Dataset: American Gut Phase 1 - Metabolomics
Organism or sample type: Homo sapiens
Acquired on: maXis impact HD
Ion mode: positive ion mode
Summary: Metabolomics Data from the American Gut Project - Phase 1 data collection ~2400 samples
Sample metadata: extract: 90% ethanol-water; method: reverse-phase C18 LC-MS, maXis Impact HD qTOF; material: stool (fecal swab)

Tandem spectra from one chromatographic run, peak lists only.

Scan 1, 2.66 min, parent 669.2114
103.0387=180 | 147.0652=59 | 156.0110=487 | 157.0151=29 | 163.0957=22 | 191.0920=50 | 235.1168=54 | 271.0316=1000 | 272.0344=114 | 273.0284=87 | 279.1417=28 | 353.1801=138 | 354.1829=28 | 399.1856=572 | 400.1905=91 | 401.1931=21

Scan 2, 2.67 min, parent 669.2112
103.0385=168 | 103.0753=24 | 147.0642=72 | 156.0111=445 | 157.0129=49 | 163.0955=25 | 177.1133=23 | 191.0938=46 | 235.1187=70 | 271.0319=1000 | 272.0359=125 | 273.0277=101 | 279.1436=24 | 323.1711=23 | 353.1809=173 | 354.1890=29 | 399.1857=532 | 400.1877=99

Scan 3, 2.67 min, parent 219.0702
108.0362=7 | 111.0186=7 | 113.0339=7 | 115.0016=6 | 124.0265=6 | 126.0438=53 | 132.9788=7 | 133.0161=9 | 133.0340=18 | 135.0466=15 | 139.0509=75 | 145.0212=7 | 146.0412=105 | 148.0573=37 | 151.0294=15 | 152.0639=11 | 155.0457=64 | 159.0282=9 | 159.0502=51 | 161.0657=98 | 163.0306=7 | 165.0820=6 | 168.0542=189 | 170.0568=7 | 175.0403=6 | 176.9829=6 | 177.0446=20 | 181.0618=70 | 190.0678=247 | 191.0715=18 | 195.0533=12 | 196.0666=12 | 207.0541=38 | 219.0709=1000

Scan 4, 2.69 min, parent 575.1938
102.0516=33 | 103.0739=34 | 104.0439=34 | 131.0876=36 | 156.0708=34 | 159.0952=29 | 166.0505=35 | 181.0978=41 | 186.1309=37 | 200.1018=37 | 215.1467=43 | 229.1153=32 | 247.1589=30 | 298.1337=44 | 304.1260=31 | 328.1704=35 | 382.8927=34 | 418.1708=55 | 422.2374=30 | 437.2344=148 | 451.2146=32 | 481.2681=57 | 482.2807=57 | 483.2936=40 | 491.1010=47 | 495.1286=33 | 495.2418=1000 | 496.2421=281 | 497.2449=67 | 498.2559=34 | 512.2435=37 | 555.2029=53 | 572.2007=31 | 572.2568=46 | 572.7575=40 | 573.3243=32

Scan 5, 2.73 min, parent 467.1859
86.0973=10 | 115.0699=10 | 117.0570=11 | 121.0813=11 | 130.0480=12 | 136.0754=15 | 153.0549=9 | 163.1277=13 | 168.1180=13 | 195.0556=15 | 196.0682=13 | 207.0517=40 | 219.1300=9 | 233.0608=17 | 245.1349=11 | 251.0774=67 | 277.0956=14 | 337.1789=11 | 349.1822=19 | 358.6854=11 | 365.1637=10 | 395.7047=10 | 406.2230=18 | 407.1897=52 | 408.1956=35 | 409.1781=14 | 410.1909=10 | 429.1694=13 | 434.1700=10 | 447.1571=14 | 448.1550=11 | 448.7505=13 | 449.1732=19 | 464.2120=174 | 465.1967=442 | 467.1875=1000

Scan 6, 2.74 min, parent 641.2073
133.0867=22 | 139.0845=21 | 148.1191=20 | 188.0782=22 | 205.0954=28 | 229.1138=24 | 230.1115=24 | 237.1258=26 | 239.0941=21 | 255.0687=22 | 298.1284=22 | 311.8468=21 | 313.1766=29 | 327.1388=20 | 338.7160=22 | 342.0725=32 | 398.1465=23 | 456.2456=29 | 520.7599=22 | 521.3184=22 | 539.2601=42 | 540.2738=22 | 541.2764=90 | 542.2623=36 | 558.2421=34 | 561.1691=25 | 561.2507=1000 | 562.2534=269 | 563.2535=65 | 564.2623=22 | 615.7055=25 | 633.2696=26 | 641.2079=439

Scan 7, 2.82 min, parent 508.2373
95.0780=6 | 117.0528=6 | 120.0785=23 | 130.0495=7 | 171.0970=8 | 205.0734=8 | 213.1224=10 | 236.0907=7 | 245.0863=7 | 265.1582=21 | 270.1728=7 | 277.0995=7 | 281.1414=7 | 299.1250=8 | 326.1334=8 | 343.9868=7 | 344.1470=15 | 345.1441=11 | 363.1665=12 | 374.1753=11 | 378.1246=7 | 389.7128=7 | 444.3435=7 | 450.2328=107 | 451.2285=19 | 452.2428=10 | 461.7507=8 | 488.2536=18 | 489.0947=7 | 490.1503=7 | 493.2296=11 | 505.2293=7 | 505.3531=12 | 505.5561=8 | 506.2198=9 | 508.2374=1000

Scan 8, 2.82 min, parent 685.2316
133.1002=24 | 151.0873=25 | 164.1068=23 | 183.1158=38 | 208.1345=33 | 213.0258=23 | 215.1172=24 | 217.0937=23 | 226.1085=30 | 229.1217=37 | 239.0836=34 | 292.1689=23 | 311.1854=30 | 341.1039=25 | 365.2015=23 | 383.2184=26 | 410.2522=30 | 445.8795=23 | 456.2754=24 | 495.2637=28 | 536.9363=25 | 547.7296=23 | 583.2919=76 | 584.2931=98 | 585.2990=112 | 586.3107=50 | 605.2751=1000 | 605.4013=26 | 606.2786=401 | 607.2820=112 | 608.3064=33 | 627.2437=34 | 636.7389=23 | 668.2964=25 | 678.9031=25 | 685.2312=660

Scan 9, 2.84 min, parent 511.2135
251.0795=28 | 393.2108=62 | 451.2170=149 | 452.2188=40 | 508.2349=58 | 509.2202=1000 | 511.2130=775

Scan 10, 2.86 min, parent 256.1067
97.1038=37 | 118.0529=47 | 125.0518=43 | 133.0150=35 | 139.0524=75 | 142.0675=38 | 144.0300=48 | 145.0722=50 | 146.0420=141 | 146.9376=37 | 151.0505=43 | 159.0459=165 | 160.0659=61 | 161.0654=264 | 163.0339=43 | 168.0526=58 | 173.0707=103 | 174.0750=44 | 175.0953=47 | 181.0405=56 | 181.0616=72 | 182.0812=35 | 183.0785=231 | 188.0474=50 | 189.0431=42 | 195.0847=103 | 196.0866=81 | 203.0774=50 | 205.0883=106 | 207.0542=101 | 212.0887=37 | 221.0763=67 | 227.1020=162 | 247.0920=61 | 251.0814=132 | 256.1055=1000

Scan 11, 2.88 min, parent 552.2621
87.0439=10 | 103.0376=10 | 120.0632=7 | 147.0623=8 | 177.1094=7 | 187.0104=7 | 190.0864=7 | 246.0640=8 | 280.1465=8 | 291.0458=9 | 305.1320=8 | 307.6793=7 | 315.0534=7 | 320.0423=12 | 348.6815=7 | 390.1787=7 | 451.5302=9 | 470.5164=8 | 487.2565=7 | 488.2177=7 | 489.2469=9 | 494.2565=129 | 495.2572=18 | 496.2538=8 | 497.2714=7 | 517.6832=7 | 532.2869=28 | 533.2971=10 | 545.5767=7 | 549.1567=24 | 549.2212=9 | 549.3759=8 | 550.1795=15 | 550.2343=8 | 550.3027=12 | 552.2626=1000

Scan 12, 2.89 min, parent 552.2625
115.0249=6 | 142.9831=7 | 227.0850=6 | 262.1115=7 | 271.0271=7 | 284.1580=6 | 310.1060=5 | 340.0824=6 | 343.2257=6 | 443.1595=5 | 494.2566=136 | 495.2634=30 | 496.2591=9 | 532.2903=15 | 533.2836=7 | 549.1635=7 | 549.2050=5 | 550.0881=5 | 550.3060=6 | 552.2637=1000

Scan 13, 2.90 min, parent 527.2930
525.1911=106 | 525.2883=1000 | 527.2953=53

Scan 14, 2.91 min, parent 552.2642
87.0478=10 | 90.0615=11 | 102.0572=12 | 151.0668=12 | 156.0087=17 | 158.1972=10 | 208.0550=16 | 210.9989=11 | 221.0659=22 | 247.0862=13 | 251.0811=46 | 265.0923=11 | 274.1111=16 | 275.0722=17 | 284.0920=11 | 285.0223=14 | 303.1143=21 | 321.8102=13 | 368.1304=12 | 387.1222=11 | 393.2132=14 | 401.1188=15 | 409.1705=20 | 467.1790=11 | 487.3296=13 | 491.1796=14 | 494.2575=140 | 495.2580=40 | 506.1756=15 | 509.2297=11 | 518.1755=11 | 525.1882=17 | 533.2460=14 | 546.5932=12 | 550.2277=11 | 552.2606=1000

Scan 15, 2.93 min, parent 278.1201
84.0778=18 | 86.0951=95 | 120.0792=159 | 121.0512=19 | 139.0524=75 | 145.0142=13 | 146.0407=88 | 148.0559=28 | 155.0476=31 | 159.0483=24 | 161.0662=97 | 163.0267=43 | 168.0547=122 | 174.0719=72 | 177.0570=30 | 181.0614=91 | 183.0779=143 | 189.0444=42 | 190.0735=13 | 195.0519=19 | 196.0856=98 | 203.0191=13 | 203.0771=44 | 205.0910=209 | 207.0528=84 | 218.0805=18 | 221.0675=13 | 225.0841=34 | 227.1048=179 | 233.0647=47 | 233.1680=14 | 249.1183=92 | 251.0822=54 | 256.1040=34 | 263.1949=16 | 278.1198=1000

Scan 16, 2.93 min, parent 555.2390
437.2349=64 | 495.2417=164 | 496.2439=40 | 553.2471=1000 | 555.2429=165

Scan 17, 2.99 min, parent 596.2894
102.0545=9 | 103.0403=20 | 117.0596=10 | 133.0874=9 | 156.0886=8 | 157.0726=10 | 190.1022=9 | 202.0827=9 | 207.0522=9 | 220.0471=9 | 223.1337=10 | 234.8020=9 | 251.0783=14 | 277.0969=18 | 297.1753=11 | 299.0768=11 | 313.1138=8 | 324.1211=8 | 366.2007=12 | 480.7965=12 | 515.6083=12 | 535.2570=9 | 538.2859=94 | 539.2817=32 | 540.2834=8 | 550.8032=10 | 560.7119=9 | 576.3032=10 | 590.8951=10 | 593.1927=14 | 593.2353=8 | 593.2866=10 | 593.3263=20 | 593.3929=19 | 594.2504=9 | 596.2875=1000

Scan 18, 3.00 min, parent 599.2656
97.0654=11 | 148.1150=12 | 159.0342=11 | 165.0568=8 | 187.1006=8 | 189.0412=8 | 203.0558=8 | 207.0570=16 | 209.0495=8 | 219.1010=9 | 225.0659=10 | 229.1237=8 | 233.0721=16 | 235.1339=11 | 251.0785=26 | 277.0966=20 | 286.0752=9 | 322.1180=8 | 382.2671=8 | 390.2368=9 | 396.9039=9 | 438.2629=11 | 467.1746=9 | 481.2654=11 | 497.2408=8 | 527.1270=8 | 536.1036=9 | 538.2770=46 | 539.2609=47 | 540.2715=12 | 541.2628=23 | 542.2581=9 | 596.2285=15 | 596.2883=213 | 597.2750=143 | 599.2637=1000

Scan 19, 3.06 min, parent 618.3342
87.0436=43 | 89.0592=92 | 103.0378=222 | 133.0847=73 | 147.0676=35 | 182.9709=38 | 212.9170=41 | 243.9440=34 | 245.9358=116 | 246.9203=37 | 247.9331=37 | 267.9404=35 | 269.9354=74 | 274.9340=59 | 287.9458=72 | 288.9388=37 | 289.9422=87 | 309.9514=54 | 311.9462=66 | 329.9595=40 | 331.9541=68 | 393.9724=67 | 413.9789=77 | 475.9955=65 | 477.9855=75 | 540.0053=143 | 558.0137=128 | 561.2495=130 | 562.2515=40 | 605.3365=100 | 614.3411=179 | 615.2439=259 | 615.3459=1000 | 616.2516=57 | 616.3491=141 | 618.3341=584

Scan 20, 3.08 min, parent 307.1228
80.0561=23 | 88.9894=28 | 103.0365=34 | 110.0752=31 | 144.0744=42 | 145.0198=26 | 146.0420=83 | 148.0574=33 | 155.0454=56 | 159.0468=69 | 161.0444=24 | 163.0243=52 | 164.0724=23 | 168.0532=96 | 175.0710=24 | 177.0424=46 | 177.0648=71 | 181.0385=43 | 181.0638=181 | 184.0893=28 | 189.0990=24 | 203.0760=111 | 207.0529=62 | 218.1050=28 | 221.0703=38 | 225.0848=95 | 227.0780=24 | 247.1018=56 | 251.0780=78 | 256.1073=30 | 262.0901=26 | 277.0957=24 | 278.1134=36 | 284.1215=118 | 305.1570=61 | 307.1226=1000

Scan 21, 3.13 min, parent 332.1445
86.0973=34 | 103.0376=31 | 104.0475=46 | 120.0378=49 | 126.0485=36 | 127.0381=31 | 149.0075=36 | 149.1122=34 | 159.0461=48 | 160.0411=41 | 161.0666=31 | 170.0546=38 | 173.0749=34 | 181.0526=34 | 189.0463=32 | 197.0860=31 | 205.0693=49 | 211.0747=34 | 226.0892=34 | 227.2023=51 | 234.1008=45 | 235.0767=48 | 245.1447=39 | 251.0782=31 | 253.0842=43 | 254.0897=35 | 270.1166=55 | 277.0873=43 | 286.1234=33 | 295.0954=183 | 315.1258=33 | 329.6698=33 | 330.1407=199 | 332.1456=1000

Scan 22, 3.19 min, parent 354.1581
102.0586=9 | 103.0366=18 | 103.0747=7 | 133.0841=11 | 151.0650=14 | 159.0487=11 | 162.0965=7 | 163.0251=7 | 177.1106=11 | 188.0730=7 | 204.0761=9 | 207.0472=8 | 207.1122=23 | 208.1184=7 | 209.1228=6 | 225.0876=15 | 226.0907=9 | 247.0876=7 | 291.1386=8 | 292.1371=6 | 301.1182=6 | 337.1698=6 | 351.6538=26 | 352.1540=17 | 352.6538=11 | 354.1573=1000

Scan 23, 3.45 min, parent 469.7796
89.0580=955 | 126.0892=119 | 131.0690=121 | 133.0863=1000 | 153.0379=99 | 166.0888=336 | 177.1085=336 | 178.1150=111 | 188.1061=313 | 191.0914=179 | 199.1285=149 | 205.1220=111 | 210.1172=207 | 221.1339=247 | 232.1301=682 | 247.1171=136 | 251.0823=149 | 254.1444=134 | 276.1548=124 | 314.1052=99 | 349.1866=217 | 382.1385=134 | 450.2722=109 | 450.8110=134 | 458.7921=114 | 461.2146=144 | 461.2610=369 | 461.2931=225 | 461.7438=192 | 461.7776=384 | 462.2552=104 | 467.8040=116 | 468.1893=225 | 468.2630=104

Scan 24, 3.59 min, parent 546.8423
80.0546=104 | 89.0587=723 | 102.0673=75 | 103.0371=62 | 117.0885=63 | 131.0676=67 | 133.0862=1000 | 144.0769=70 | 155.0972=57 | 166.0908=175 | 175.0966=99 | 177.1127=618 | 178.1143=128 | 188.1033=129 | 199.1281=46 | 208.1267=54 | 210.1185=176 | 221.1381=243 | 229.1497=52 | 232.1298=148 | 243.1500=162 | 250.0923=46 | 254.1416=85 | 265.1641=91 | 283.1762=56 | 353.2167=81 | 516.3168=58 | 538.3351=88 | 543.8079=59 | 544.2408=98 | 545.2877=861 | 546.8425=96

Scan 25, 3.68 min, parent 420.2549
87.0435=23 | 120.0786=36 | 131.0525=28 | 131.0826=21 | 133.0847=25 | 136.0872=26 | 140.0472=25 | 145.0946=21 | 155.0996=23 | 156.0893=24 | 166.0850=23 | 177.1178=34 | 179.1182=25 | 187.1081=22 | 188.1025=65 | 198.1001=23 | 209.1292=24 | 221.1357=60 | 225.0676=31 | 232.1311=90 | 233.1366=24 | 238.0399=21 | 243.1568=27 | 246.1472=37 | 260.1638=58 | 279.0735=27 | 281.1002=25 | 308.1417=24 | 316.0912=33 | 377.2317=27 | 399.1587=27 | 403.2077=30 | 404.2183=35 | 405.2319=133 | 406.2362=67 | 420.2524=1000

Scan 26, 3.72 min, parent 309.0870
95.0842=35 | 111.0817=37 | 123.0826=39 | 125.1115=34 | 131.0869=37 | 137.1233=37 | 139.0040=35 | 145.1232=28 | 165.0682=34 | 171.0090=29 | 179.0616=29 | 180.0763=97 | 181.0734=37 | 190.0621=30 | 192.0775=42 | 193.0759=51 | 196.1056=28 | 199.9191=32 | 204.0691=110 | 205.0740=87 | 206.0809=127 | 207.0810=32 | 235.0902=33 | 236.0712=62 | 238.1322=35 | 240.0847=46 | 242.0814=47 | 247.2410=30 | 263.0819=819 | 264.0845=51 | 265.0867=49 | 279.0605=52 | 281.0938=261 | 282.9134=32 | 307.1483=32 | 309.0887=1000

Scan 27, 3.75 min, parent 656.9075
89.0599=716 | 95.0836=64 | 115.0680=81 | 119.0887=62 | 129.0680=86 | 133.0863=1000 | 144.0778=84 | 161.0989=74 | 166.0890=84 | 177.1137=324 | 188.1007=92 | 207.1284=77 | 210.1160=80 | 213.0509=67 | 221.1362=214 | 232.1241=96 | 236.1160=73 | 243.1571=158 | 254.1411=92 | 265.1665=90 | 276.1561=170 | 317.7075=83 | 393.1884=73 | 450.2949=68 | 455.2855=64 | 499.2387=73 | 539.2299=73 | 552.8207=86 | 595.3715=64 | 635.3837=78 | 645.3737=81 | 653.3793=166 | 653.8779=115 | 655.2426=90 | 655.3519=864 | 656.9125=339

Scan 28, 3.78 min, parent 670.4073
81.0322=56 | 87.0429=124 | 89.0593=427 | 113.0566=79 | 115.0734=69 | 117.0921=102 | 124.0790=63 | 133.0864=1000 | 134.0902=67 | 146.0931=79 | 155.1000=117 | 161.1208=50 | 166.0879=55 | 177.1104=651 | 199.1255=274 | 207.1220=78 | 219.1220=63 | 221.1357=268 | 234.1407=68 | 243.1472=51 | 261.1401=52 | 265.1643=109 | 286.9596=54 | 287.1811=62 | 351.2118=61 | 353.1476=56 | 469.2719=51 | 655.3586=59 | 657.3644=52 | 659.3837=128 | 661.4493=54 | 663.9299=53 | 667.8970=272 | 668.3173=69 | 668.4016=338 | 668.8869=91

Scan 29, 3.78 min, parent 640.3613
80.0543=218 | 81.0646=182 | 87.0443=251 | 89.0601=328 | 97.0664=158 | 103.0369=1000 | 104.0806=125 | 133.0868=794 | 147.0619=134 | 147.0983=239 | 151.0774=143 | 177.1134=379 | 181.1035=146 | 184.0989=164 | 187.0823=188 | 191.0916=391 | 217.1056=137 | 221.1219=161 | 228.1330=143 | 229.1261=134 | 235.1200=224 | 247.1501=179 | 250.1393=269 | 265.1641=224 | 272.1516=215 | 279.1452=128 | 448.7910=146 | 498.2387=128 | 547.8001=152 | 562.2956=143 | 567.3489=131 | 583.2948=128 | 637.3291=323 | 637.8528=427 | 638.2698=152 | 638.3492=287

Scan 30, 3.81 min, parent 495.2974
396.3258=521 | 397.3297=147 | 398.3266=23 | 414.3365=1000 | 415.3403=260 | 416.3427=38 | 495.2973=332

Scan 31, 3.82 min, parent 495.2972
89.0596=30 | 166.0893=25 | 396.3260=562 | 397.3292=152 | 398.3260=31 | 414.3376=1000 | 415.3393=322 | 416.3433=47 | 495.2952=343

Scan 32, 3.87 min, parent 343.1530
81.0694=100 | 84.0837=116 | 84.9575=94 | 128.0610=78 | 129.1008=91 | 132.1054=112 | 143.0841=88 | 147.0782=81 | 167.1060=91 | 177.0192=100 | 181.1035=109 | 205.0639=81 | 208.1158=109 | 209.0880=119 | 225.0527=112 | 228.1350=103 | 235.1069=100 | 240.1430=75 | 246.1249=109 | 247.0350=100 | 252.1018=100 | 255.1363=78 | 265.1710=75 | 266.0338=78 | 279.0841=109 | 297.1547=109 | 308.1634=75 | 315.0879=122 | 315.1783=72 | 321.1422=81 | 327.2025=78 | 328.1604=91 | 333.1522=109 | 336.1977=116 | 341.1748=197 | 343.1500=1000

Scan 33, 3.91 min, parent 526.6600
80.0564=269 | 87.0450=131 | 89.0587=1000 | 124.0815=227 | 125.0978=147 | 133.0865=984 | 141.0678=91 | 144.0775=189 | 146.0935=128 | 155.0858=99 | 155.1022=211 | 175.0943=91 | 177.1170=315 | 188.1004=251 | 199.1243=160 | 210.1232=120 | 212.1425=104 | 219.0831=96 | 219.1250=128 | 221.1382=336 | 233.1602=104 | 235.8123=123 | 243.1209=104 | 263.1453=96 | 276.1649=165 | 283.1730=101 | 291.0267=91 | 301.1378=123 | 303.1738=144 | 395.6524=125 | 465.2154=117 | 473.9939=104 | 496.4815=93 | 524.1514=91 | 524.3146=99 | 524.3593=112

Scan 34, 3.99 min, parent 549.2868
89.0594=132 | 97.0634=73 | 103.0375=134 | 118.0845=73 | 124.0800=81 | 133.0874=231 | 147.0687=75 | 157.0857=73 | 168.0995=68 | 173.0786=66 | 187.1163=77 | 188.0970=119 | 205.1238=116 | 210.1270=79 | 230.0798=79 | 307.1838=68 | 313.1701=97 | 357.0298=75 | 376.0879=68 | 407.0426=75 | 412.0958=68 | 428.2932=68 | 428.7679=81 | 453.9898=75 | 475.1339=77 | 487.1657=70 | 491.2660=66 | 499.3063=68 | 526.7545=79 | 532.1263=70 | 532.2289=130 | 533.2160=77 | 547.2180=81 | 547.2573=81 | 547.3083=68 | 549.2888=1000

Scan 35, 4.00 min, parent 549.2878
86.0950=40 | 89.0576=68 | 95.0498=40 | 103.0377=48 | 117.0868=38 | 118.0639=40 | 136.0092=78 | 155.0856=40 | 158.0906=41 | 180.1172=38 | 182.0524=39 | 197.1241=55 | 204.0118=46 | 210.1207=44 | 245.1185=38 | 298.1400=38 | 303.0633=45 | 306.0478=39 | 311.1030=41 | 369.8650=38 | 380.2381=43 | 416.9973=59 | 425.1258=40 | 443.1877=41 | 461.0570=49 | 471.0949=40 | 489.3799=54 | 491.2987=63 | 523.2013=40 | 535.3245=46 | 535.6019=50 | 545.6409=46 | 546.2388=39 | 547.2873=57 | 547.3291=85 | 549.2883=1000

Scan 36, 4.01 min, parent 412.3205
76.0437=22 | 99.0826=20 | 138.0421=25 | 142.0843=32 | 145.1059=26 | 150.9724=20 | 155.1084=27 | 163.1151=31 | 174.0748=24 | 213.1617=21 | 231.0729=25 | 239.1206=22 | 253.1226=21 | 266.0861=24 | 292.0911=20 | 303.1171=25 | 307.1459=23 | 309.0950=30 | 312.2096=28 | 318.2124=23 | 340.2504=29 | 341.2024=25 | 357.2105=30 | 370.1480=28 | 375.2509=33 | 379.2535=21 | 382.1533=21 | 393.2391=31 | 394.3194=20 | 394.9944=21 | 398.1183=27 | 398.1911=31 | 407.2374=34 | 410.0730=21 | 410.3069=123 | 412.3221=1000

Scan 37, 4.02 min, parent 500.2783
121.1013=44 | 124.0756=26 | 127.0740=25 | 131.0823=27 | 135.1219=33 | 138.0595=25 | 168.1002=34 | 207.0707=27 | 217.1341=24 | 251.1708=28 | 253.1573=50 | 280.9437=27 | 293.1192=25 | 293.1924=26 | 298.1483=25 | 317.1082=29 | 320.1487=32 | 332.1293=26 | 347.1231=26 | 354.1032=36 | 364.3029=31 | 367.1238=42 | 369.1849=27 | 376.1654=34 | 377.1900=25 | 379.1339=27 | 380.3318=560 | 381.3349=233 | 382.3394=35 | 415.2234=41 | 418.3188=27 | 438.2067=29 | 482.2663=26 | 483.2108=25 | 497.2914=58 | 500.2803=1000

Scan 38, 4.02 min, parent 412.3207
105.9978=26 | 129.0991=36 | 145.0973=34 | 157.1341=29 | 159.0963=48 | 164.1403=31 | 165.0691=25 | 166.1564=27 | 177.0921=27 | 180.1075=37 | 185.0928=34 | 199.0797=30 | 199.1313=73 | 215.1393=33 | 217.1172=34 | 230.0859=33 | 237.1373=34 | 254.0510=26 | 267.0742=32 | 272.0921=44 | 295.1499=35 | 296.1314=31 | 304.1750=44 | 311.0060=32 | 321.1663=47 | 327.1108=29 | 328.0695=40 | 335.2303=32 | 341.2284=35 | 366.8537=37 | 381.0580=41 | 385.1675=33 | 395.3112=29 | 404.0098=52 | 410.3031=66 | 412.3220=1000

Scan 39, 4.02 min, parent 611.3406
89.0602=46 | 124.0750=91 | 133.0838=256 | 134.0906=39 | 164.0715=42 | 165.1558=37 | 168.1007=139 | 180.1008=1000 | 181.1098=145 | 182.0809=41 | 210.1164=34 | 233.0760=34 | 243.1523=75 | 301.1548=39 | 302.1571=62 | 303.1702=384 | 304.1766=177 | 305.1776=64 | 308.2028=34 | 319.1544=36 | 358.1723=41 | 359.1942=42 | 361.1778=47 | 438.2716=47 | 469.2384=34 | 484.2728=38 | 485.2465=52 | 486.2630=46 | 487.2579=36 | 488.2713=39 | 575.2827=34 | 590.2504=35 | 608.3101=37 | 608.3491=185 | 609.3344=224 | 611.3352=67

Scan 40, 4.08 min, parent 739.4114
81.0249=105 | 89.0585=260 | 93.0703=118 | 107.0478=149 | 121.0645=243 | 136.0744=206 | 148.0921=122 | 180.1027=598 | 181.0887=162 | 187.1140=216 | 279.2503=118 | 291.1667=112 | 299.1858=112 | 325.2186=115 | 329.2012=115 | 333.1732=122 | 375.0615=125 | 391.7069=112 | 442.5081=115 | 448.3179=122 | 482.2893=108 | 483.3015=155 | 524.3530=108 | 592.6546=112 | 617.3240=145 | 664.3077=128 | 665.3977=108 | 676.8703=105 | 692.4139=128 | 694.8840=105 | 701.3926=139 | 702.5093=108 | 736.3504=108 | 737.2206=142 | 737.3959=159 | 739.4106=1000
